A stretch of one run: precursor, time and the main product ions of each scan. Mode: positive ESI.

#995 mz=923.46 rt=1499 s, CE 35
906.50 (97) / 905.51 (100) / 904.65 (38) / 903.25 (23)
893.18 (12) / 892.05 (16) / 890.81 (20) / 887.75 (24)
886.82 (35) / 884.79 (9) / 879.41 (27) / 862.57 (13)
808.72 (23) / 680.49 (74)

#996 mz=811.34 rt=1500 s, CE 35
794.42 (14) / 793.45 (32) / 792.68 (31) / 792.05 (12)
790.81 (6) / 780.13 (4) / 779.06 (4) / 774.79 (9)
766.61 (5) / 764.74 (5) / 697.06 (6) / 696.37 (100)
664.39 (4) / 524.30 (68)

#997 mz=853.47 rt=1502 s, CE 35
835.49 (35) / 834.52 (20) / 833.18 (6) / 823.60 (9)
816.82 (6) / 809.51 (10) / 793.38 (14) / 788.48 (9)
738.80 (7) / 725.50 (100) / 707.44 (5) / 681.55 (5)
663.38 (6) / 624.47 (6)

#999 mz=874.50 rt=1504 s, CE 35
857.54 (45) / 856.61 (100) / 855.83 (47) / 838.62 (14)
711.35 (23) / 693.49 (18) / 674.34 (51) / 624.37 (16)
575.34 (83) / 558.36 (25) / 527.47 (13) / 510.24 (13)
461.27 (47) / 348.27 (60)

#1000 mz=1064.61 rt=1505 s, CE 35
1047.65 (95) / 1046.64 (100) / 1045.73 (29) / 1034.54 (11)
1030.64 (15) / 1029.59 (17) / 1019.73 (8) / 1004.57 (16)
1002.68 (8) / 890.62 (34) / 880.53 (20) / 872.59 (45)
845.45 (26) / 402.27 (77)

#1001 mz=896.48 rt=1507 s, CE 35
879.56 (3) / 878.46 (11) / 877.54 (4) / 866.54 (4)
781.72 (2) / 768.47 (100) / 750.43 (7) / 738.52 (2)
681.60 (4)

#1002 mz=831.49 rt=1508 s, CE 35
813.51 (100) / 812.53 (75) / 796.30 (12) / 795.65 (10)
794.73 (14) / 771.29 (20) / 716.83 (9) / 703.49 (48)
701.52 (12) / 685.49 (20) / 667.31 (14) / 631.48 (23)
532.37 (32) / 362.24 (17)

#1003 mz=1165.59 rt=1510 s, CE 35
1148.55 (63) / 1147.60 (82) / 1146.74 (31) / 1134.79 (8)
1130.42 (20) / 1129.29 (21) / 1121.70 (54) / 1105.44 (11)
1087.65 (8) / 1050.64 (8) / 923.57 (100) / 906.42 (30)
809.59 (10) / 680.36 (46)

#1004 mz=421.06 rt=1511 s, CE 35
411.53 (9) / 404.08 (30) / 403.18 (100) / 402.20 (19)
393.14 (6) / 390.19 (5) / 389.03 (6) / 386.19 (6)
377.15 (9) / 376.22 (5) / 315.21 (6) / 290.10 (5)
274.16 (6) / 209.95 (95)

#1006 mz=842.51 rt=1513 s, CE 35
825.50 (19) / 824.48 (100) / 823.36 (14) / 812.60 (20)
798.45 (64) / 780.58 (10) / 571.34 (11) / 553.33 (22)
535.15 (24) / 472.33 (11) / 454.22 (17) / 436.12 (41)
272.25 (12) / 255.20 (10)

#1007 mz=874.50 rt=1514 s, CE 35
857.60 (33) / 856.49 (100) / 855.54 (27) / 844.38 (37)
838.62 (15) / 759.87 (9) / 728.24 (9) / 711.44 (10)
674.45 (35) / 624.28 (11) / 575.35 (53) / 558.39 (20)
461.32 (33) / 348.21 (29)

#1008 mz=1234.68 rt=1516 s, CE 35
1217.74 (100) / 1216.63 (48) / 1200.73 (9) / 1199.91 (10)
1198.05 (8) / 1174.48 (16) / 1060.57 (22) / 993.65 (15)
947.42 (12) / 876.49 (10) / 830.42 (8) / 701.43 (55)
684.56 (9) / 458.40 (17)

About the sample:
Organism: Homo sapiens
MS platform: Thermo LTQ XL
Fraction: gel slice 2
Treatment: exercise on treadmill
Method: gel loaded with 175ug_Peptide
Material: sweat
Run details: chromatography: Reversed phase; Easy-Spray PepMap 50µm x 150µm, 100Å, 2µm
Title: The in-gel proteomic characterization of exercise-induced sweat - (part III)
